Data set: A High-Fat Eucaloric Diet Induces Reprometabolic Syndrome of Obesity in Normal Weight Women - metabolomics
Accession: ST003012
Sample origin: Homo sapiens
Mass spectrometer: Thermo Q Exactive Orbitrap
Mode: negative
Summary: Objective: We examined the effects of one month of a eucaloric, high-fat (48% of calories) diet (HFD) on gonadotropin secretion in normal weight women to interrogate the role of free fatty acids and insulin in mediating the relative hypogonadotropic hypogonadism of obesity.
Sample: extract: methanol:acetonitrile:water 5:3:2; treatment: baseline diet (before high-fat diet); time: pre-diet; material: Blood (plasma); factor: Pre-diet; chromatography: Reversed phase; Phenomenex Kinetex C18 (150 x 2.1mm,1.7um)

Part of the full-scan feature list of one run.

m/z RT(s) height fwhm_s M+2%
142.972 34 1.8e6 2 -
140.975 34 1.7e6 2 -
70.945 34 1.6e6 2 -
193.979 34 1.5e6 2 -
87.971 34 1.2e6 3 -
72.942 34 1.1e6 3 -
160.841 34 1.1e6 2 -
197.973 34 9.2e5 2 -
343.004 34 8.0e5 3 -
89.968 34 7.8e5 3 -
80.915 34 7.2e5 3 -
94.924 34 7.2e5 2 -
199.969 34 7.1e5 3 -
377.977 34 6.7e5 3 -
199.805 34 6.7e5 3 -
144.969 34 5.9e5 2 -
78.917 34 5.6e5 3 -
248.979 34 5.3e5 3 -
329.483 34 4.9e5 2 -
250.977 34 4.6e5 2 -
197.807 34 1.4e6 3 -
195.810 34 1.0e6 3 -
162.838 34 1.0e6 2 -
301.983 34 6.4e5 2 -
288.998 34 6.2e5 4 -
303.980 34 4.6e5 3 -
183.015 35 3.4e6 2 -
92.927 35 1.2e6 3 -
289.996 35 7.3e5 3 -
130.888 35 5.3e5 2 -
162.842 35 5.0e5 2 -
164.839 35 4.7e5 3 -
128.891 35 4.6e5 2 -
89.023 35 1.5e7 1 2
134.893 35 5.1e6 5 -
153.868 35 3.3e6 4 -
87.007 35 2.6e6 3 -
155.865 35 2.2e6 3 -
202.997 35 7.7e5 2 -
172.842 35 6.9e5 2 -
174.839 35 6.7e5 2 -
157.862 35 4.2e5 3 -
167.020 35 5.4e7 1 1
335.050 35 2.3e6 1 -
168.018 35 7.8e5 1 -
135.029 35 7.5e5 3 -
548.001 35 5.8e5 1 -
437.931 35 5.6e5 2 48
401.954 35 5.6e5 2 -
166.012 35 4.6e5 1 -
89.023 36 3.5e7 2 1
103.039 36 4.1e6 3 -
83.024 36 3.7e6 2 -
136.891 36 3.1e6 2 -
98.023 36 1.3e6 2 5
171.946 36 1.1e6 1 -
135.894 36 1.1e6 2 32
75.007 36 1.1e6 2 -
72.992 36 9.0e5 3 -
109.039 36 8.8e5 3 -
68.013 36 8.1e5 2 -
243.968 36 7.7e5 1 -
141.016 36 7.4e5 2 -
157.061 36 7.4e5 2 -
115.050 36 7.0e5 7 -
224.980 36 5.7e5 1 -
296.038 36 5.4e5 2 -
106.040 36 4.9e5 5 -
132.899 36 4.6e5 2 -
197.031 36 1.1e7 1 1
115.039 36 3.9e6 1 -
117.054 36 2.3e6 1 -
175.072 36 1.6e6 2 -
171.077 36 1.1e6 1 -
239.017 37 1.3e6 2 -
131.045 38 1.9e6 2 -
104.034 38 1.7e6 2 -
145.061 38 2.8e7 2 1
124.006 38 5.9e6 2 4
71.012 38 2.0e6 1 -
74.023 38 1.5e6 3 -
127.050 38 1.1e6 3 8
325.126 38 7.3e6 2 2
88.039 38 2.9e6 3 -
284.099 38 8.3e5 2 5
432.059 38 5.0e5 2 -
311.110 38 4.7e5 2 -
254.088 38 4.4e5 2 -
179.055 39 3.6e7 2 1
215.032 39 1.2e7 2 31
129.054 39 1.2e7 2 1
225.061 39 6.5e6 2 5
119.034 39 5.5e6 2 -
113.023 39 5.1e6 2 -
161.045 39 5.0e6 2 1
359.120 39 4.4e6 2 3
239.077 39 4.4e6 2 2
71.012 39 3.7e6 2 -
118.050 39 3.4e6 2 -
143.034 39 3.3e6 2 -
